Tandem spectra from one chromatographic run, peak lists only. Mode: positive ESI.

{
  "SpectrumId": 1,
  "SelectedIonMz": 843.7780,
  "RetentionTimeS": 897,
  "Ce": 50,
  "m_z": [654.3611, 767.4456, 440.5084],
  "rel_int": [100, 92, 42]
}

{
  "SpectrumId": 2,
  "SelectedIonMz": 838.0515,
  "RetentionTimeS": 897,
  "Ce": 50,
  "m_z": [110.0714, 287.1978, 283.4617, 149.9691, 110.2872],
  "rel_int": [100, 59, 57, 53, 48]
}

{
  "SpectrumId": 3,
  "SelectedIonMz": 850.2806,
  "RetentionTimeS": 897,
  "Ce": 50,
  "m_z": [848.0603, 771.1025, 767.4419],
  "rel_int": [100, 88, 80]
}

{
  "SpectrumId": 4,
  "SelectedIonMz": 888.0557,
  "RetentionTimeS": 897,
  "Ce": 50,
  "m_z": [110.0716, 120.0812, 129.1031, 565.8743, 215.1506],
  "rel_int": [100, 66, 65, 37, 34]
}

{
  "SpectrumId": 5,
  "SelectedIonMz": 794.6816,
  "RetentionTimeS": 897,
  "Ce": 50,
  "m_z": [110.0716, 84.0808, 372.9170, 526.0182, 286.8660, 621.1445],
  "rel_int": [100, 66, 57, 52, 46, 46]
}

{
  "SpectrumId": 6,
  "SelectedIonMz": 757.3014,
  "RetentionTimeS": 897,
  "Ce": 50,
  "m_z": [654.3578, 572.9178, 604.3576],
  "rel_int": [100, 83, 69]
}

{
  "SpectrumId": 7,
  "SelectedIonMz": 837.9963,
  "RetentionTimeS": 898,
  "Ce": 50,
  "m_z": [110.0711, 228.4242, 190.9312, 381.6429, 718.1976],
  "rel_int": [100, 72, 50, 45, 41]
}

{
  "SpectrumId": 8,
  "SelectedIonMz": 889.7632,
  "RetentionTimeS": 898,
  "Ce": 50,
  "m_z": [816.6633, 653.3620],
  "rel_int": [100, 94]
}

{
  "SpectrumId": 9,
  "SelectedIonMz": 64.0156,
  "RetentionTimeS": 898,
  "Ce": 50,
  "m_z": [43.8786, 47.8850, 51.1976],
  "rel_int": [100, 96, 83]
}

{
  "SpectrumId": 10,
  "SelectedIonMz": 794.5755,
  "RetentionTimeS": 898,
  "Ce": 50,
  "m_z": [578.8532, 401.3071, 498.1998, 432.9276],
  "rel_int": [100, 84, 82, 78]
}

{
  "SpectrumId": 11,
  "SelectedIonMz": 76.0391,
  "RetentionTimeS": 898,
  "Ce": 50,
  "m_z": [76.0395, 44.4410, 40.9803],
  "rel_int": [100, 69, 64]
}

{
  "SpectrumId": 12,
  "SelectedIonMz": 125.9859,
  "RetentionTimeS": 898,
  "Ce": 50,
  "m_z": [84.9598, 108.0443, 47.7642, 44.1287],
  "rel_int": [100, 71, 61, 59]
}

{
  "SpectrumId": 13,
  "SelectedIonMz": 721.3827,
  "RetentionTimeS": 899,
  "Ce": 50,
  "m_z": [714.4043, 505.3653, 487.6607],
  "rel_int": [100, 88, 83]
}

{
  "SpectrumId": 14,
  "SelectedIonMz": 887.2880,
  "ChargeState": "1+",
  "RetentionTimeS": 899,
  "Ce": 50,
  "m_z": [110.0712, 129.1025, 120.0815, 236.2095, 236.1787],
  "rel_int": [100, 43, 31, 27, 26]
}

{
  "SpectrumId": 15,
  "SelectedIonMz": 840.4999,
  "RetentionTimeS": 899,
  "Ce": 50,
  "m_z": [654.3568, 767.4482, 799.8926, 553.3069, 820.9790, 768.4386, 423.8291, 524.2573],
  "rel_int": [100, 92, 52, 52, 50, 44, 37, 37]
}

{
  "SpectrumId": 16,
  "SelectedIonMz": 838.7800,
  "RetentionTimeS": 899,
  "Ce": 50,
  "m_z": [110.0714, 120.0809, 129.1022, 132.0612, 308.3279, 180.7950],
  "rel_int": [100, 59, 41, 33, 26, 25]
}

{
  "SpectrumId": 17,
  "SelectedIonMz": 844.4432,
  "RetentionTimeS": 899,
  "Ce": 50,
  "m_z": [767.4547],
  "rel_int": [100]
}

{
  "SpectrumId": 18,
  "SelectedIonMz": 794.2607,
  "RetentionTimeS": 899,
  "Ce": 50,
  "m_z": [110.0711, 197.2592, 90.6496, 205.9597, 312.3922],
  "rel_int": [100, 85, 83, 78, 68]
}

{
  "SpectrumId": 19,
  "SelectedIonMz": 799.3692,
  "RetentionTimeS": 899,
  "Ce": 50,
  "m_z": [767.4440, 654.3610],
  "rel_int": [100, 96]
}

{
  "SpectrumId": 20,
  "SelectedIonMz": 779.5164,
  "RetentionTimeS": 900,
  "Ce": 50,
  "m_z": [741.1557, 605.2476, 561.6267, 455.9998, 402.7679, 535.4722, 453.6725, 402.1819, 685.3225, 647.7691, 436.8649, 425.5850, 411.9451, 413.3718, 488.3111, 722.6257, 560.1636, 575.1827],
  "rel_int": [100, 98, 98, 89, 85, 83, 82, 79, 79, 78, 77, 77, 76, 74, 74, 74, 73, 72]
}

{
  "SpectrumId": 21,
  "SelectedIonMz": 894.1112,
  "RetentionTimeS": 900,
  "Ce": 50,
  "m_z": [749.2704],
  "rel_int": [100]
}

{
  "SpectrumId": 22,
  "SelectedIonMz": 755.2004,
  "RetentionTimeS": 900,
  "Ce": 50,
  "m_z": [228.4233, 582.2188, 190.4570, 161.2260, 94.4684, 220.3564, 326.0186, 296.9003, 135.2039],
  "rel_int": [100, 65, 63, 62, 62, 61, 59, 58, 55]
}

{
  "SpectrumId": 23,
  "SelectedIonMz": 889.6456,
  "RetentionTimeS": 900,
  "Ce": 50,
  "m_z": [661.8984, 607.3641],
  "rel_int": [100, 88]
}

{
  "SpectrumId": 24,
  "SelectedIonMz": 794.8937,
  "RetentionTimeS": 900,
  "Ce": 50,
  "m_z": [218.9026, 128.0801, 379.6910, 280.1451],
  "rel_int": [100, 89, 88, 81]
}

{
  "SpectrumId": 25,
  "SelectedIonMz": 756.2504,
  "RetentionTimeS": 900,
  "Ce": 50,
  "m_z": [110.0714, 84.0805, 161.4703, 209.9029, 151.2919, 204.3258, 82.4382],
  "rel_int": [100, 33, 33, 30, 28, 28, 25]
}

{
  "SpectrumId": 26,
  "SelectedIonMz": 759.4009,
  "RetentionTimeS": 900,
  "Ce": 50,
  "m_z": [756.9404],
  "rel_int": [100]
}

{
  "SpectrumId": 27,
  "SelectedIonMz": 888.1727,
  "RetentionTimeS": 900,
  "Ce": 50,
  "m_z": [1465.9258, 1176.7937, 1978.1007, 1048.2236],
  "rel_int": [100, 99, 93, 87]
}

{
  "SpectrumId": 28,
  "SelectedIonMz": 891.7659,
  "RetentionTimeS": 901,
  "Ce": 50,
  "m_z": [768.4492, 888.4148, 514.4031],
  "rel_int": [100, 99, 82]
}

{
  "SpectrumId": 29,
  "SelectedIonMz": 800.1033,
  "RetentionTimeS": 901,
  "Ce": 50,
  "m_z": [800.6835, 2632.7449],
  "rel_int": [100, 74]
}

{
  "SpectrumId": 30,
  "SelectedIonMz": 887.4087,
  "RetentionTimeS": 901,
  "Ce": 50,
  "m_z": [110.0711, 129.1021, 120.0806, 534.4491, 330.9066, 648.7320, 301.8890],
  "rel_int": [100, 47, 41, 31, 31, 28, 27]
}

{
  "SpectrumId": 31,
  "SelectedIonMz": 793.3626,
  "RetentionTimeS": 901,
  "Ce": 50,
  "m_z": [514.0464, 464.2424, 273.1545, 157.1581],
  "rel_int": [100, 96, 95, 87]
}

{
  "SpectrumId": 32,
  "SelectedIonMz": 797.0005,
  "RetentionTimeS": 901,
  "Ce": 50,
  "m_z": [767.4409, 654.3533, 553.3093, 538.2279, 749.4464, 637.3252, 655.3632, 773.4305, 792.4283, 524.2457, 593.3303, 607.3533, 693.8903, 768.4485, 467.1892, 400.1594, 656.3655, 728.9118],
  "rel_int": [100, 71, 33, 32, 29, 26, 25, 25, 24, 21, 21, 20, 20, 19, 19, 18, 17, 17]
}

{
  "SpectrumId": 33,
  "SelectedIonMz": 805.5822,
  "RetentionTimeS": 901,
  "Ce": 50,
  "m_z": [802.5374, 441.5229, 795.8703],
  "rel_int": [100, 88, 73]
}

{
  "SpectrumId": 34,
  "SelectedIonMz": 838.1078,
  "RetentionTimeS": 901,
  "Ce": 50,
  "m_z": [110.0711, 228.4353, 399.5392, 133.3108],
  "rel_int": [100, 46, 46, 38]
}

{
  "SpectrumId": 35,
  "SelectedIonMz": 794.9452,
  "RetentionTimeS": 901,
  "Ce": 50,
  "m_z": [4665.7119, 2695.4058],
  "rel_int": [100, 97]
}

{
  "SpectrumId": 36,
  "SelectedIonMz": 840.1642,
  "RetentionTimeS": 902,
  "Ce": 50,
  "m_z": [110.0712, 120.0809, 129.1020, 93.0450],
  "rel_int": [100, 31, 30, 15]
}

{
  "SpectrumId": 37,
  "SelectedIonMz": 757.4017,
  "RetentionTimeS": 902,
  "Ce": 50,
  "m_z": [654.3585, 712.8758, 553.3100, 742.1312, 467.1857],
  "rel_int": [100, 74, 65, 65, 59]
}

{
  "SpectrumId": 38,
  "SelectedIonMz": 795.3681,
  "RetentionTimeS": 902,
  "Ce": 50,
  "m_z": [110.0714, 467.6964, 143.0832, 575.5637, 397.0575],
  "rel_int": [100, 70, 68, 66, 60]
}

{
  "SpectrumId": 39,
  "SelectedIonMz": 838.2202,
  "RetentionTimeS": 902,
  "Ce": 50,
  "m_z": [110.0709, 730.6982, 445.2425, 188.1795],
  "rel_int": [100, 40, 39, 34]
}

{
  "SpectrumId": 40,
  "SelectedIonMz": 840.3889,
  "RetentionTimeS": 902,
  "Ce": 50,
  "m_z": [654.3586, 656.3730],
  "rel_int": [100, 81]
}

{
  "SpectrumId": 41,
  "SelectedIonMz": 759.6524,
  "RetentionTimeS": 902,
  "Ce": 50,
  "m_z": [578.5291, 426.2300, 738.2302, 456.7096, 506.4975, 504.2337, 475.5975, 699.3962, 518.1754, 454.1994, 492.6321, 560.8719, 643.8210, 560.2960, 459.8419, 403.5646, 539.4218, 413.6064],
  "rel_int": [100, 98, 92, 91, 89, 88, 87, 86, 86, 85, 84, 84, 83, 82, 82, 78, 78, 75]
}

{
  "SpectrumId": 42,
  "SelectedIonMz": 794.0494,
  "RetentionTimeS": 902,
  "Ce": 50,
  "m_z": [84.0804, 110.0716, 86.0956, 332.2019],
  "rel_int": [100, 97, 71, 67]
}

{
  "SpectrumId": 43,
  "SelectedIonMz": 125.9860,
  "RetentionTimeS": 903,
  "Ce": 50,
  "m_z": [84.9601, 108.0451, 41.5582, 94.7347, 84.7196, 53.4844, 43.5797],
  "rel_int": [100, 62, 56, 45, 44, 41, 39]
}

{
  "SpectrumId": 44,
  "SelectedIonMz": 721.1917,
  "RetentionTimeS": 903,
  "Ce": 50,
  "m_z": [576.9889],
  "rel_int": [100]
}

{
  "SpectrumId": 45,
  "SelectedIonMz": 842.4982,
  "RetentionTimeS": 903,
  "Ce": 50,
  "m_z": [654.3516, 682.3947, 800.4147],
  "rel_int": [100, 94, 94]
}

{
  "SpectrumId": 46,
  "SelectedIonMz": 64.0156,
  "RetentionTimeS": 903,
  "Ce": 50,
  "m_z": [49.5815, 50.5759, 46.6232, 48.0273, 43.2491, 57.3731, 61.8127, 57.9667, 45.2207, 41.3521, 51.7628, 44.2889, 60.3393, 46.5141, 42.1931, 42.3124, 59.7093, 50.9211],
  "rel_int": [100, 100, 99, 99, 96, 94, 93, 93, 91, 91, 90, 89, 85, 85, 84, 83, 82, 82]
}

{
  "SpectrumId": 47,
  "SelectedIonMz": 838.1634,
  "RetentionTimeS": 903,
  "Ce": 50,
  "m_z": [110.0709, 463.2544],
  "rel_int": [100, 73]
}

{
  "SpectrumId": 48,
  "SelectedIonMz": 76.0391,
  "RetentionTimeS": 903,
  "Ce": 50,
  "m_z": [76.0392, 45.0772, 43.6084],
  "rel_int": [100, 67, 64]
}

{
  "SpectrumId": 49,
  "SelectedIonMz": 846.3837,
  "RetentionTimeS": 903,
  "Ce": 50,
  "m_z": [654.3627, 708.2064, 629.1602, 794.0963, 575.6464],
  "rel_int": [100, 93, 92, 90, 86]
}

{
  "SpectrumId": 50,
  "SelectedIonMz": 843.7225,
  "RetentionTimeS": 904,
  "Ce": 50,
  "m_z": [654.3646, 767.4429, 553.3131, 612.3792],
  "rel_int": [100, 74, 67, 47]
}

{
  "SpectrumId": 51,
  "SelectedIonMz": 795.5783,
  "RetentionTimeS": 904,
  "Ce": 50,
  "m_z": [110.0712, 691.0789, 86.0960, 84.0810, 203.9469, 532.6319, 140.8687],
  "rel_int": [100, 68, 66, 60, 52, 50, 45]
}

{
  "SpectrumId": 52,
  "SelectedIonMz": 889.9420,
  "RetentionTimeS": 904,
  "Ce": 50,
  "m_z": [767.4434, 654.3597, 656.3663, 536.8159, 553.3114, 466.2769],
  "rel_int": [100, 78, 66, 52, 51, 50]
}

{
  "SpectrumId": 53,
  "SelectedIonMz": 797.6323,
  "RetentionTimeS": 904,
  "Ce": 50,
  "m_z": [654.3640, 767.4459, 772.4288, 553.3052, 655.3505, 467.1843, 715.3785, 577.3182, 501.2329, 412.2203, 562.8503, 525.2543, 477.2587, 607.3294],
  "rel_int": [100, 82, 47, 44, 40, 36, 36, 30, 28, 27, 27, 26, 26, 26]
}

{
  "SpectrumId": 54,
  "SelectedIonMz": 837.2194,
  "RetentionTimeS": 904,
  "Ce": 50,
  "m_z": [110.0716, 129.1027, 228.4293, 636.5516],
  "rel_int": [100, 45, 24, 23]
}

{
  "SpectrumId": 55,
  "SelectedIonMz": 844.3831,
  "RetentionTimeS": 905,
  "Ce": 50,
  "m_z": [654.3610, 819.3080, 472.2419, 542.4985],
  "rel_int": [100, 86, 71, 69]
}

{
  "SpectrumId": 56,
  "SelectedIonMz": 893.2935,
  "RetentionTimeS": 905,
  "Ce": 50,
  "m_z": [654.3596, 837.2321, 467.1928, 693.3718, 607.3306],
  "rel_int": [100, 78, 74, 71, 67]
}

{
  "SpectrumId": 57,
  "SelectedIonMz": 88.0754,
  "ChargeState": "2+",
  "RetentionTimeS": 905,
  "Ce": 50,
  "m_z": [88.0756, 70.0650, 43.0178, 117.4521, 94.5523, 48.3973, 128.2060, 85.5030],
  "rel_int": [100, 58, 34, 11, 10, 10, 9, 9]
}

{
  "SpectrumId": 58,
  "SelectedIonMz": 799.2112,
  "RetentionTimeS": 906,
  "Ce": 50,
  "m_z": [767.4434, 654.3646],
  "rel_int": [100, 67]
}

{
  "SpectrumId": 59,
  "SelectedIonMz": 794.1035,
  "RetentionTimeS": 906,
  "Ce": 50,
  "m_z": [110.0713, 84.0805, 158.9945, 290.7895],
  "rel_int": [100, 99, 65, 64]
}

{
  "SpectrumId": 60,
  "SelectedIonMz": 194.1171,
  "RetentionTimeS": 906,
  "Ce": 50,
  "m_z": [135.0441, 194.1183, 56.0210, 168.8665],
  "rel_int": [100, 61, 21, 20]
}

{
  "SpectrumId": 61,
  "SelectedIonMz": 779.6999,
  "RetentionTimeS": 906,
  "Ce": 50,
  "m_z": [420.3826],
  "rel_int": [100]
}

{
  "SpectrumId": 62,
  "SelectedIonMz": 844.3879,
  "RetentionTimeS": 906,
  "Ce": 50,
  "m_z": [654.3590, 568.8420],
  "rel_int": [100, 77]
}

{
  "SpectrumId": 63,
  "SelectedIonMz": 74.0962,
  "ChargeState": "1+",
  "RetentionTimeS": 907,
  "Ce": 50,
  "m_z": [74.0964, 46.0650],
  "rel_int": [100, 11]
}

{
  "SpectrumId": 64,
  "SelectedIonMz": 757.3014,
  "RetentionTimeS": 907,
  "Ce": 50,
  "m_z": [654.3590, 582.2774, 741.9142],
  "rel_int": [100, 51, 49]
}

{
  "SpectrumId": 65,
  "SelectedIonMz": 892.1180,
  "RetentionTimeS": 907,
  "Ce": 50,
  "m_z": [654.3649, 541.2867, 506.9785],
  "rel_int": [100, 75, 72]
}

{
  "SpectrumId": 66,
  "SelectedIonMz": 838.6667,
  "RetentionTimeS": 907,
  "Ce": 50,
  "m_z": [110.0711, 129.1025, 120.0808, 94.9387, 351.9520],
  "rel_int": [100, 50, 45, 29, 26]
}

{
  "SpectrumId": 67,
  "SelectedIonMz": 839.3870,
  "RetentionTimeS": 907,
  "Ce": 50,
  "m_z": [110.0709, 120.0807, 129.1025, 638.8969],
  "rel_int": [100, 55, 34, 20]
}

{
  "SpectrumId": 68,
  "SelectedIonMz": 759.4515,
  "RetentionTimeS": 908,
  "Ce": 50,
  "m_z": [757.7485, 553.3049],
  "rel_int": [100, 77]
}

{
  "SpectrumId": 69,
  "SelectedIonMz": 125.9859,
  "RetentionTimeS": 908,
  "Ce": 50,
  "m_z": [84.9597, 108.0448, 48.6778, 67.1615],
  "rel_int": [100, 86, 46, 46]
}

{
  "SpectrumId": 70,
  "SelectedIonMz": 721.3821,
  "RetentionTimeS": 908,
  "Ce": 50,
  "m_z": [451.8066, 630.6601, 501.1898, 538.2219],
  "rel_int": [100, 78, 72, 67]
}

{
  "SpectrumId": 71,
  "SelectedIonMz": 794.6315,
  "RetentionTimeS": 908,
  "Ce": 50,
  "m_z": [110.0714, 322.2719, 343.6667, 523.3087],
  "rel_int": [100, 59, 54, 50]
}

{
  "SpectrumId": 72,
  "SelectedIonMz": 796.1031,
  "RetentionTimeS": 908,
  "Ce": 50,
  "m_z": [578.8570],
  "rel_int": [100]
}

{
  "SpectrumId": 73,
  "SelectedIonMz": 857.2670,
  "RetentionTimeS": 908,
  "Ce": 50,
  "m_z": [405.0502, 586.9488],
  "rel_int": [100, 99]
}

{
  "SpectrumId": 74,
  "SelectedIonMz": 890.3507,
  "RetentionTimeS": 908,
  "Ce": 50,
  "m_z": [767.4384, 654.3584, 553.3097, 768.4443, 655.3588, 830.8010, 866.5084, 467.1902, 445.2093, 820.4759, 760.4239, 441.1905, 880.4883, 772.4323, 400.1591, 536.2852, 554.2783, 726.3895],
  "rel_int": [100, 93, 55, 50, 49, 41, 39, 38, 36, 34, 32, 30, 30, 28, 28, 27, 27, 26]
}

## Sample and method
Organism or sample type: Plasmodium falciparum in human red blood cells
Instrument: Thermo Orbitrap Exploris 240
Health: infected
Material: red blood cells
Time: 12 h
Treatment: vehicle (DMSO)
Strain: PfD7-GFP
This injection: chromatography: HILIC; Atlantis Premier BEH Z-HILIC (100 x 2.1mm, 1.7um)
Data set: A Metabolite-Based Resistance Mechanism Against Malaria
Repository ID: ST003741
